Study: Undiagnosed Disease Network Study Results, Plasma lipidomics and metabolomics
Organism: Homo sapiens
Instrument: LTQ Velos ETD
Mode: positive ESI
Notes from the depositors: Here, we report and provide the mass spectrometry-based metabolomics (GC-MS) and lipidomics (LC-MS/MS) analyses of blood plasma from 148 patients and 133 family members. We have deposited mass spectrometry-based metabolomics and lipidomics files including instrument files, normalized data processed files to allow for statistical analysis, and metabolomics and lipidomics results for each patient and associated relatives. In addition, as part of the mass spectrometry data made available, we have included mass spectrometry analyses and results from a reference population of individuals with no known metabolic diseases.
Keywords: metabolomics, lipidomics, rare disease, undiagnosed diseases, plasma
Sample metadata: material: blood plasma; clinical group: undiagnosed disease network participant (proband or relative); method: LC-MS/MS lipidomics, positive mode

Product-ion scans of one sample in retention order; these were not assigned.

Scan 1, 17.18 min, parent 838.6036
m=653.518 h=999
m=778.584 h=354
m=779.778 h=30
m=780.550 h=301
m=802.449 h=21
m=806.772 h=27

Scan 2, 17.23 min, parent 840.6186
m=502.307 h=68
m=599.462 h=102
m=654.612 h=54
m=655.590 h=201
m=657.441 h=73
m=780.710 h=95
m=781.662 h=134
m=782.582 h=999
m=802.656 h=30
m=804.633 h=57
m=822.525 h=23

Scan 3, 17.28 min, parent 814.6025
m=502.377 h=20
m=627.510 h=53
m=628.486 h=103
m=629.488 h=572
m=673.463 h=88
m=755.449 h=32
m=756.474 h=999

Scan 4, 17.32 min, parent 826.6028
m=184.040 h=57
m=341.264 h=29
m=464.318 h=30
m=526.257 h=33
m=627.491 h=999
m=643.610 h=40
m=755.285 h=33
m=766.659 h=25
m=767.404 h=163
m=768.530 h=591
m=783.474 h=31
m=808.444 h=24

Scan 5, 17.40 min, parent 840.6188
m=502.198 h=37
m=558.164 h=27
m=561.236 h=31
m=599.516 h=52
m=654.474 h=36
m=655.531 h=169
m=657.467 h=102
m=780.443 h=145
m=781.518 h=389
m=782.560 h=999
m=797.616 h=32
m=805.617 h=31
m=806.622 h=28
m=822.691 h=39

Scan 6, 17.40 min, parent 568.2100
m=237.079 h=999
m=238.080 h=329
m=239.076 h=567
m=311.098 h=28
m=313.095 h=36

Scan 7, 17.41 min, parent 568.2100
m=237.003 h=999
m=237.993 h=376
m=239.004 h=693
m=311.038 h=108
m=312.071 h=46
m=313.026 h=119
m=373.130 h=46
m=387.084 h=52
m=447.009 h=81
m=461.109 h=44

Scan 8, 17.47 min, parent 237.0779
m=104.003 h=999
m=105.057 h=104
m=140.062 h=79
m=144.185 h=78
m=164.068 h=27
m=171.210 h=84
m=172.157 h=99
m=175.012 h=31
m=177.224 h=90
m=180.221 h=194
m=201.009 h=46
m=209.165 h=39
m=218.111 h=23
m=219.279 h=325

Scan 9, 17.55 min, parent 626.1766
m=147.065 h=32
m=149.045 h=63
m=163.060 h=75
m=221.084 h=195
m=237.079 h=249
m=239.095 h=44
m=266.999 h=74
m=281.051 h=177
m=285.009 h=80
m=299.061 h=81
m=355.069 h=999
m=371.065 h=66
m=400.984 h=118
m=415.036 h=85

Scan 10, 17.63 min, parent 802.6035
m=121.151 h=52
m=146.982 h=388
m=153.818 h=53
m=184.073 h=999
m=190.100 h=57
m=255.781 h=50
m=395.174 h=59
m=419.210 h=50
m=444.223 h=67
m=502.328 h=83
m=618.520 h=84
m=619.528 h=794
m=680.788 h=55
m=743.529 h=142

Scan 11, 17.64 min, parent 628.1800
m=163.060 h=90
m=221.084 h=166
m=223.080 h=69
m=237.079 h=226
m=238.079 h=69
m=239.076 h=102
m=281.051 h=119
m=283.048 h=80
m=355.069 h=603
m=356.070 h=366
m=357.067 h=999
m=402.981 h=79
m=417.034 h=95
m=491.054 h=70

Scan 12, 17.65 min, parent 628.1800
m=237.059 h=753
m=238.070 h=295
m=239.141 h=320
m=269.186 h=51
m=341.313 h=437
m=342.366 h=76
m=355.052 h=613
m=356.068 h=374
m=357.090 h=999
m=578.403 h=197
m=579.104 h=705
m=595.110 h=352
m=610.489 h=152
m=611.252 h=369

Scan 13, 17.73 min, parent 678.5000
m=95.085 h=36
m=97.101 h=27
m=109.101 h=41
m=121.101 h=25
m=123.117 h=22
m=184.073 h=45
m=209.190 h=41
m=210.193 h=37
m=253.237 h=21
m=254.255 h=26
m=535.472 h=115
m=536.475 h=141
m=537.478 h=999

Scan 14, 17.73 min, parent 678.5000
m=535.525 h=119
m=536.670 h=200
m=537.475 h=999

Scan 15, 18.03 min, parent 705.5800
m=125.000 h=29
m=184.073 h=999
m=185.077 h=272
m=186.077 h=105

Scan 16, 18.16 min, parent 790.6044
m=124.999 h=23
m=184.073 h=999
m=237.079 h=41
m=262.252 h=67
m=264.266 h=20

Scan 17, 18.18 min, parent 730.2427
m=183.976 h=122
m=237.010 h=186
m=310.996 h=28
m=679.752 h=22
m=681.049 h=999

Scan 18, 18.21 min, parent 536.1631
m=147.066 h=197
m=149.045 h=370
m=167.055 h=29
m=221.084 h=131
m=223.064 h=93
m=281.051 h=999
m=299.061 h=465
m=326.965 h=132
m=341.017 h=158
m=344.976 h=103
m=355.069 h=30
m=359.028 h=75
m=415.036 h=459
m=503.107 h=30

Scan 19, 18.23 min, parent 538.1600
m=147.065 h=348
m=149.045 h=630
m=151.041 h=154
m=221.084 h=150
m=281.051 h=877
m=282.051 h=410
m=283.048 h=999
m=299.061 h=378
m=300.062 h=214
m=301.059 h=471
m=328.963 h=212
m=343.015 h=201
m=346.974 h=163
m=417.034 h=703

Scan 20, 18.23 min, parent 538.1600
m=281.083 h=127
m=282.079 h=79
m=283.079 h=166
m=299.153 h=23
m=301.096 h=24
m=504.179 h=65
m=505.100 h=471
m=520.260 h=200
m=521.111 h=999

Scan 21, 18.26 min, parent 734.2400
m=184.051 h=999
m=185.030 h=202
m=185.996 h=30
m=237.068 h=38
m=238.043 h=31
m=239.085 h=57
m=684.070 h=81
m=685.160 h=690

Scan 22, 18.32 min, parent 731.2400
m=163.060 h=40
m=184.073 h=999
m=185.076 h=147
m=186.077 h=28
m=237.079 h=848
m=238.079 h=382
m=311.098 h=43
m=312.098 h=36

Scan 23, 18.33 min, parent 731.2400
m=184.044 h=419
m=185.041 h=72
m=237.100 h=121
m=238.080 h=73
m=681.175 h=116
m=682.121 h=999
m=712.546 h=38

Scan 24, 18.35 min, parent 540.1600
m=147.065 h=260
m=149.045 h=466
m=149.062 h=161
m=151.041 h=340
m=281.051 h=278
m=282.051 h=265
m=283.048 h=999
m=284.048 h=325
m=285.046 h=381
m=301.058 h=445
m=302.058 h=180
m=303.057 h=205
m=328.962 h=164
m=419.032 h=453

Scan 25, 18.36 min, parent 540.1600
m=281.051 h=31
m=282.079 h=44
m=283.051 h=132
m=284.013 h=38
m=285.021 h=72
m=301.065 h=26
m=506.133 h=48
m=507.049 h=451
m=522.125 h=78
m=523.070 h=999

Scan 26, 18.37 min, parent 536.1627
m=147.065 h=196
m=149.045 h=350
m=167.055 h=31
m=221.084 h=123
m=223.063 h=90
m=281.051 h=999
m=299.061 h=467
m=326.965 h=131
m=341.017 h=153
m=344.976 h=103
m=355.069 h=23
m=359.028 h=72
m=415.036 h=444
m=503.106 h=25

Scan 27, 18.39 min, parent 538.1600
m=147.065 h=310
m=149.045 h=552
m=151.041 h=161
m=221.084 h=147
m=281.051 h=860
m=282.051 h=385
m=283.048 h=999
m=299.061 h=391
m=300.061 h=177
m=301.059 h=494
m=328.962 h=175
m=343.015 h=222
m=346.974 h=169
m=417.034 h=815

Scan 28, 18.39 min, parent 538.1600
m=281.047 h=127
m=282.058 h=53
m=283.049 h=152
m=299.077 h=21
m=301.052 h=33
m=505.023 h=446
m=519.749 h=33
m=521.047 h=999

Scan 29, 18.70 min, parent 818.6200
m=184.007 h=999
m=461.112 h=21
m=532.431 h=22
m=551.273 h=21
m=635.555 h=35
m=677.601 h=34
m=759.597 h=177
m=760.543 h=610
m=780.486 h=305
m=781.576 h=140

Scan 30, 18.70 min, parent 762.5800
m=125.000 h=36
m=184.073 h=999
m=185.077 h=452
m=186.077 h=464
m=187.081 h=99

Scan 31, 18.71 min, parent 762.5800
m=183.954 h=999
m=184.951 h=421
m=185.951 h=538
m=186.959 h=107
m=187.918 h=24

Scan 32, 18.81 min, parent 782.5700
m=184.021 h=999
m=184.889 h=26
m=598.467 h=101
m=599.439 h=40
m=721.512 h=58
m=722.447 h=523
m=723.437 h=172

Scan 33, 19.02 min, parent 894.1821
m=147.065 h=370
m=149.045 h=633
m=221.084 h=467
m=225.042 h=95
m=239.094 h=75
m=281.051 h=202
m=299.060 h=115
m=400.984 h=195
m=460.951 h=244
m=475.004 h=76
m=534.970 h=462
m=594.936 h=719
m=608.985 h=125
m=668.954 h=999

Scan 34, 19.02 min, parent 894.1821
m=682.966 h=28
m=756.975 h=129
m=770.988 h=40
m=786.989 h=25
m=844.992 h=376
m=858.974 h=999
m=859.740 h=22
m=861.017 h=133
m=876.467 h=66
m=877.103 h=318

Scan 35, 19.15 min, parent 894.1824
m=682.940 h=33
m=756.942 h=51
m=770.869 h=515
m=786.905 h=546
m=787.851 h=36
m=844.989 h=145
m=858.984 h=329
m=860.968 h=98
m=875.604 h=121
m=876.900 h=999
m=877.627 h=40
m=878.539 h=37

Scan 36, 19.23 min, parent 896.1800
m=355.097 h=20
m=758.828 h=21
m=771.072 h=52
m=772.905 h=537
m=787.964 h=77
m=788.976 h=529
m=790.037 h=27
m=847.020 h=247
m=861.100 h=210
m=863.131 h=49
m=877.147 h=42
m=878.487 h=472
m=879.157 h=999
m=880.234 h=52

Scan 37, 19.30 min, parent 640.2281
m=207.030 h=30
m=237.081 h=999
m=311.154 h=128
m=355.064 h=31
m=371.079 h=120
m=385.104 h=55
m=459.087 h=39
m=519.124 h=22

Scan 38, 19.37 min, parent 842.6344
m=184.021 h=205
m=657.507 h=49
m=659.535 h=23
m=701.462 h=60
m=781.428 h=21
m=782.426 h=67
m=783.487 h=558
m=784.506 h=999
m=824.514 h=29

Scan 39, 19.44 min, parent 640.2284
m=207.123 h=22
m=237.113 h=999
m=311.110 h=117
m=355.135 h=42
m=371.111 h=105
m=385.082 h=55
m=459.102 h=35
m=519.197 h=25

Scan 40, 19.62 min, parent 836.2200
m=183.961 h=999
m=185.004 h=115
m=652.402 h=20
m=776.475 h=34
m=777.545 h=20
m=787.048 h=25
m=818.884 h=278
m=819.606 h=24

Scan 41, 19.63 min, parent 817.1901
m=221.017 h=57
m=489.049 h=52
m=608.928 h=41
m=622.944 h=198
m=633.485 h=54
m=696.946 h=154
m=710.981 h=642
m=726.950 h=285
m=757.469 h=999
m=758.463 h=501
m=785.019 h=126
m=798.641 h=58
m=799.261 h=145
m=801.013 h=51

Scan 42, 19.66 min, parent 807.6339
m=184.030 h=999
m=184.794 h=20
m=623.497 h=63
m=624.522 h=27
m=747.486 h=320
m=748.495 h=196
m=789.623 h=158

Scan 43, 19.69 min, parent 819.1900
m=183.971 h=359
m=625.090 h=76
m=635.510 h=53
m=678.519 h=33
m=698.965 h=42
m=711.972 h=39
m=713.032 h=223
m=729.130 h=59
m=758.473 h=125
m=759.449 h=999
m=760.459 h=300
m=786.523 h=35
m=787.241 h=41
m=801.089 h=101

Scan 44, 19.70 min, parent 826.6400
m=184.138 h=197
m=462.312 h=269
m=464.409 h=141
m=514.338 h=138
m=520.381 h=111
m=544.429 h=81
m=627.559 h=132
m=641.438 h=159
m=643.446 h=83
m=685.634 h=124
m=725.611 h=122
m=767.573 h=414
m=768.601 h=999
m=794.555 h=125

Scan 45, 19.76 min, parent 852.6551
m=184.007 h=70
m=490.363 h=72
m=492.397 h=50
m=575.443 h=43
m=596.573 h=51
m=653.594 h=75
m=669.650 h=71
m=793.915 h=358
m=794.636 h=999
m=803.313 h=127
m=809.512 h=53
m=819.608 h=74
m=832.596 h=109
m=835.563 h=187

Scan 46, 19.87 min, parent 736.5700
m=125.000 h=32
m=184.073 h=999
m=185.077 h=247
m=186.077 h=102

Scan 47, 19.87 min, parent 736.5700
m=184.047 h=999
m=185.032 h=244
m=186.039 h=104

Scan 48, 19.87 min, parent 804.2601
m=207.008 h=23
m=237.021 h=295
m=311.032 h=35
m=533.064 h=35
m=754.250 h=102
m=755.136 h=999

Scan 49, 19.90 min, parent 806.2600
m=163.060 h=30
m=184.073 h=38
m=223.064 h=20
m=237.079 h=999
m=238.080 h=276
m=239.075 h=254
m=311.098 h=62
m=312.098 h=23
m=313.095 h=27

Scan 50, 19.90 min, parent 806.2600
m=237.011 h=200
m=238.019 h=66
m=239.029 h=73
m=535.063 h=22
m=755.453 h=38
m=756.493 h=244
m=757.121 h=999

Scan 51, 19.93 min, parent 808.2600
m=163.060 h=40
m=184.073 h=273
m=207.067 h=24
m=237.079 h=999
m=238.080 h=468
m=239.075 h=706
m=240.077 h=148
m=241.073 h=52
m=311.097 h=40
m=312.100 h=36
m=313.094 h=54

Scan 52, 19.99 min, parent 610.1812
m=147.066 h=64
m=149.045 h=120
m=221.084 h=329
m=239.095 h=68
m=266.999 h=145
m=281.051 h=234
m=285.009 h=154
m=299.061 h=103
m=326.965 h=33
m=344.976 h=27
m=355.069 h=999
m=400.984 h=163
m=415.036 h=104
m=418.995 h=31

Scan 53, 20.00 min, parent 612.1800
m=149.045 h=186
m=221.084 h=429
m=222.085 h=116
m=223.080 h=159
m=266.999 h=130
m=281.051 h=204
m=283.048 h=150
m=285.009 h=146
m=287.006 h=115
m=355.069 h=686
m=356.070 h=455
m=357.067 h=999
m=402.982 h=200
m=417.034 h=137

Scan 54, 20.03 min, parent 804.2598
m=237.075 h=284
m=311.100 h=37
m=533.197 h=36
m=754.464 h=160
m=755.168 h=999

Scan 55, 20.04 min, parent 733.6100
m=184.073 h=999
m=185.076 h=252
m=186.077 h=115

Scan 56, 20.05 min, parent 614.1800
m=149.045 h=158
m=221.084 h=269
m=222.084 h=148
m=223.080 h=294
m=268.995 h=145
m=283.048 h=250
m=287.006 h=157
m=355.069 h=230
m=356.070 h=292
m=357.067 h=999
m=358.068 h=528
m=359.065 h=661
m=402.981 h=120
m=404.980 h=159

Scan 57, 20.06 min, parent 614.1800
m=221.023 h=35
m=222.105 h=24
m=223.040 h=43
m=282.949 h=46
m=355.003 h=199
m=356.006 h=266
m=357.013 h=999
m=358.006 h=510
m=358.992 h=681
m=373.023 h=57
m=374.005 h=25
m=374.971 h=33
m=581.014 h=124
m=597.055 h=32

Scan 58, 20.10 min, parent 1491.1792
m=731.540 h=528
m=745.623 h=35
m=760.547 h=769
m=774.581 h=92
m=943.571 h=999

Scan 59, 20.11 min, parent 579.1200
m=167.119 h=174
m=221.024 h=897
m=222.099 h=525
m=223.039 h=522
m=239.138 h=219
m=248.050 h=98
m=281.033 h=646
m=282.048 h=373
m=283.062 h=198
m=355.033 h=875
m=356.073 h=431
m=357.053 h=999
m=416.999 h=584
m=491.027 h=255

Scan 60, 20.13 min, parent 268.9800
m=115.976 h=320
m=122.079 h=371
m=252.965 h=999

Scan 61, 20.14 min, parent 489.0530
m=91.006 h=33
m=109.044 h=31
m=147.065 h=84
m=149.045 h=196
m=172.923 h=36
m=181.982 h=35
m=228.966 h=40
m=252.994 h=39
m=260.977 h=38
m=400.984 h=999
m=418.994 h=230
m=425.201 h=31
m=465.015 h=42

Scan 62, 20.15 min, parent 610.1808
m=147.065 h=69
m=149.045 h=125
m=221.084 h=329
m=239.095 h=67
m=266.999 h=146
m=281.051 h=218
m=285.009 h=159
m=299.061 h=102
m=326.965 h=33
m=344.976 h=27
m=355.069 h=999
m=400.984 h=156
m=415.036 h=104
m=418.994 h=33

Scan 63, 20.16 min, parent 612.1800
m=149.045 h=182
m=221.084 h=358
m=222.084 h=111
m=223.080 h=138
m=266.998 h=114
m=281.051 h=197
m=283.048 h=155
m=285.009 h=147
m=287.006 h=117
m=355.069 h=645
m=356.070 h=340
m=357.067 h=999
m=402.982 h=192
m=417.034 h=130

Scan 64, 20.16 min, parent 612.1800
m=221.113 h=45
m=222.024 h=20
m=223.175 h=28
m=281.048 h=40
m=282.173 h=28
m=283.054 h=37
m=355.111 h=573
m=356.101 h=371
m=357.072 h=999
m=371.161 h=32
m=372.234 h=25
m=373.115 h=46
m=579.187 h=67
m=595.126 h=44

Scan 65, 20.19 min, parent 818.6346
m=184.034 h=242
m=506.459 h=33
m=552.286 h=21
m=677.464 h=67
m=759.838 h=116
m=760.490 h=999
m=761.094 h=42
m=769.205 h=27
m=800.999 h=22

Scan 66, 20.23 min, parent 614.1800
m=149.045 h=203
m=221.084 h=334
m=222.084 h=169
m=223.081 h=257
m=268.995 h=193
m=283.048 h=244
m=287.007 h=213
m=355.068 h=200
m=356.071 h=215
m=357.067 h=999
m=358.067 h=367
m=359.065 h=564
m=402.984 h=146
m=404.980 h=188

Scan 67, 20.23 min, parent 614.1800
m=223.153 h=40
m=269.000 h=37
m=283.121 h=47
m=355.078 h=186
m=356.073 h=275
m=357.048 h=999
m=358.083 h=469
m=359.065 h=771
m=373.142 h=64
m=374.126 h=36
m=375.072 h=47
m=493.068 h=37
m=581.108 h=134
m=597.162 h=44

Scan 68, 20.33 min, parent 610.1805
m=147.065 h=99
m=149.045 h=189
m=221.084 h=450
m=239.095 h=88
m=266.999 h=254
m=281.051 h=298
m=285.009 h=277
m=299.061 h=135
m=326.965 h=59
m=344.976 h=43
m=355.069 h=999
m=400.984 h=215
m=415.036 h=91
m=418.995 h=46

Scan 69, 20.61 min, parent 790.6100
m=125.000 h=41
m=184.073 h=999
m=185.077 h=399
m=186.077 h=380
m=187.081 h=73

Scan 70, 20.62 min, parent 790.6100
m=184.043 h=999
m=185.088 h=392
m=186.051 h=346
m=187.048 h=75
m=649.572 h=49
m=747.636 h=42

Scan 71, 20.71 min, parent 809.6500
m=184.046 h=609
m=625.520 h=182
m=626.515 h=123
m=749.481 h=999
m=750.479 h=614
m=791.629 h=91

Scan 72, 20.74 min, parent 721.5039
m=184.019 h=999
m=185.225 h=110
m=281.271 h=533
m=446.197 h=79
m=578.490 h=830
m=579.431 h=82
m=580.572 h=224
m=597.509 h=318
m=598.220 h=94
m=646.660 h=207
m=663.620 h=455

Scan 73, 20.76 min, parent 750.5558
m=146.982 h=85
m=184.073 h=999
m=185.077 h=193
m=186.078 h=75
m=359.259 h=27
m=364.261 h=38
m=387.289 h=151
m=390.279 h=27
m=439.204 h=33
m=495.266 h=417
m=551.328 h=972
m=607.390 h=601
m=626.522 h=47
m=663.456 h=177

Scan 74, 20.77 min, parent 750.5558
m=184.051 h=130
m=184.947 h=25
m=364.172 h=105
m=387.324 h=47
m=390.231 h=44
m=607.341 h=101
m=625.459 h=58
m=626.506 h=66
m=663.366 h=999
m=732.561 h=21
m=750.549 h=59

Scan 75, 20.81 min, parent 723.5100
m=184.101 h=21
m=598.723 h=28
m=599.603 h=63
m=607.415 h=60
m=608.454 h=81
m=625.603 h=112
m=663.462 h=417
m=664.415 h=999
m=680.689 h=29
m=705.582 h=54
m=706.607 h=37

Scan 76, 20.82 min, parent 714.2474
m=207.013 h=65
m=222.965 h=24
m=237.012 h=999
m=311.051 h=183
m=369.004 h=52
m=378.227 h=48
m=385.052 h=91
m=443.118 h=26
m=577.074 h=45
m=592.463 h=36
m=593.087 h=322
m=607.136 h=30

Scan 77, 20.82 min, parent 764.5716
m=184.051 h=125
m=343.227 h=58
m=344.204 h=74
m=361.352 h=189
m=378.229 h=999
m=387.263 h=489
m=404.258 h=860
m=459.326 h=98
m=460.238 h=61
m=479.175 h=206
m=480.230 h=110
m=497.248 h=52
m=623.513 h=325
m=746.555 h=182

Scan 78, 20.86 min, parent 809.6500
m=184.005 h=999
m=625.436 h=75
m=626.435 h=51
m=749.414 h=371
m=750.420 h=207
m=791.524 h=147

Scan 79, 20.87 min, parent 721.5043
m=123.158 h=22
m=154.838 h=24
m=184.073 h=999
m=185.076 h=306
m=186.077 h=188
m=213.080 h=27
m=333.003 h=21
m=425.298 h=22
m=472.462 h=23
m=495.237 h=34
m=507.310 h=24
m=568.419 h=22
m=658.640 h=34
m=675.546 h=23

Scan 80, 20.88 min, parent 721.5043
m=184.030 h=999
m=185.004 h=388
m=186.150 h=284
m=239.165 h=24
m=481.273 h=50
m=580.604 h=62
m=597.986 h=27
m=663.698 h=82
m=703.362 h=23

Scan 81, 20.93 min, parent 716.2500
m=221.084 h=32
m=237.079 h=999
m=238.080 h=288
m=239.076 h=332
m=311.098 h=49
m=312.099 h=23
m=313.095 h=26

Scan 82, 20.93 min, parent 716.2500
m=206.978 h=71
m=236.993 h=999
m=237.988 h=383
m=238.965 h=476
m=310.997 h=130
m=312.099 h=56
m=313.050 h=79
m=356.959 h=62
m=370.964 h=60
m=372.084 h=46
m=372.979 h=98
m=387.026 h=51
m=461.080 h=56
m=609.059 h=145

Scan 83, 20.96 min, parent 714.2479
m=206.985 h=69
m=223.008 h=22
m=237.032 h=999
m=311.046 h=132
m=355.006 h=72
m=371.009 h=101
m=385.012 h=48
m=444.998 h=54
m=459.025 h=44
m=533.128 h=27
m=607.113 h=58

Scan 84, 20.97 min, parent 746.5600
m=184.025 h=999
m=184.959 h=152
m=603.613 h=85
m=604.546 h=132
m=605.500 h=697
m=727.552 h=28
m=728.567 h=72

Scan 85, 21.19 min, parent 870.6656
m=101.084 h=58
m=161.123 h=58
m=179.195 h=62
m=184.073 h=999
m=308.003 h=88
m=326.122 h=74
m=415.377 h=72
m=416.493 h=68
m=453.519 h=57
m=617.821 h=64

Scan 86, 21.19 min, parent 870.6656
m=183.951 h=59
m=239.082 h=31
m=490.352 h=67
m=729.399 h=33
m=784.981 h=26
m=786.589 h=31
m=810.810 h=24
m=811.567 h=170
m=812.573 h=999
m=819.711 h=25
m=821.134 h=39
m=822.155 h=29
m=834.520 h=26
m=838.641 h=45

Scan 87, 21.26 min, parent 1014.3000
m=281.046 h=176
m=341.996 h=140
m=355.162 h=277
m=356.132 h=285
m=373.102 h=146
m=429.064 h=583
m=430.272 h=311
m=431.116 h=262
m=503.119 h=365
m=504.186 h=307
m=505.089 h=619
m=964.130 h=187
m=965.166 h=999
m=979.298 h=532

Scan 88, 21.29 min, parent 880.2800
m=163.060 h=47
m=207.068 h=25
m=223.063 h=27
m=237.079 h=999
m=238.080 h=266
m=239.076 h=232
m=311.098 h=59
m=312.098 h=20
m=313.094 h=20

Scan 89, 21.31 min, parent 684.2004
m=147.066 h=118
m=149.045 h=209
m=207.032 h=117
m=221.084 h=423
m=225.043 h=185
m=239.095 h=94
m=266.999 h=103
m=281.051 h=180
m=285.010 h=116
m=341.018 h=999
m=355.070 h=584
m=359.028 h=473
m=400.984 h=157
m=429.089 h=375

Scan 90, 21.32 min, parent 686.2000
m=149.045 h=403
m=221.084 h=662
m=223.080 h=227
m=225.043 h=323
m=341.017 h=953
m=342.018 h=587
m=343.015 h=999
m=355.070 h=552
m=356.070 h=333
m=357.067 h=583
m=359.028 h=438
m=360.029 h=270
m=361.026 h=506
m=431.087 h=464

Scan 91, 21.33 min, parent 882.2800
m=163.061 h=51
m=207.068 h=32
m=223.065 h=37
m=237.079 h=999
m=238.080 h=454
m=239.076 h=575
m=240.077 h=111
m=241.073 h=33
m=311.098 h=41
m=312.101 h=27
m=313.096 h=47
